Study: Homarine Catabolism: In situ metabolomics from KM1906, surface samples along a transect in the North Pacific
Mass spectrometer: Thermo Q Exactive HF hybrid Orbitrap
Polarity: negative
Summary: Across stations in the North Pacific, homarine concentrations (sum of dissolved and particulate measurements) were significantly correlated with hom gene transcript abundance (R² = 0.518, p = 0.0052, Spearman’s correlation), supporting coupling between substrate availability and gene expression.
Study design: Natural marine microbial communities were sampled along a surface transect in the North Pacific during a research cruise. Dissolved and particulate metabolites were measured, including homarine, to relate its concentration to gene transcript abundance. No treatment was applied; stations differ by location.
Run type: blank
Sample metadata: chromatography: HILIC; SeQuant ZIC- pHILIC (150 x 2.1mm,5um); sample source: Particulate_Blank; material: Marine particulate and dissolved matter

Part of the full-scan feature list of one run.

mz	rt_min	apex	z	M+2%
129.030	19.44	7.3e4	-	-
94.040	19.44	7.3e4	-	-
71.013	19.44	6.9e4	-	-
108.032	19.44	6.8e4	-	-
180.957	19.44	6.6e4	-	-
141.066	19.44	6.1e4	-	-
211.073	19.44	5.4e4	-	-
155.045	19.44	4.6e4	-	-
146.071	19.46	1.9e5	-	-
127.050	19.46	1.3e5	-	-
85.028	19.46	8.2e4	-	-
158.071	19.46	6.9e4	-	-
255.100	19.46	5.6e4	-	-
117.045	19.47	5.9e4	-	-
123.019	19.49	1.7e5	-	-
92.032	19.49	1.3e5	-	-
227.057	19.49	1.1e5	-	-
110.024	19.49	1.0e5	-	-
72.008	19.49	7.1e4	-	-
116.034	19.49	5.4e4	-	-
160.070	19.49	4.9e4	-	-
118.941	19.50	7.8e4	-	-
80.011	19.50	7.3e4	-	-
149.054	19.50	6.6e4	-	-
93.018	19.53	5.2e4	-	-
206.163	19.53	4.8e4	-	-
159.030	19.59	8.0e4	-	-
212.016	19.61	1.1e5	-	-
142.962	19.61	6.9e4	-	-
164.065	19.61	6.2e4	-	-
116.034	19.61	5.8e4	-	-
195.947	19.62	8.7e4	-	-
115.003	19.62	5.0e4	-	-
84.027	19.64	5.9e4	-	-
162.030	19.64	5.7e4	-	-
63.961	19.64	5.0e4	-	-
172.007	19.64	4.8e4	-	-
174.974	19.65	5.1e4	-	-
174.954	19.65	4.6e4	-	-
80.011	19.67	7.9e4	-	-
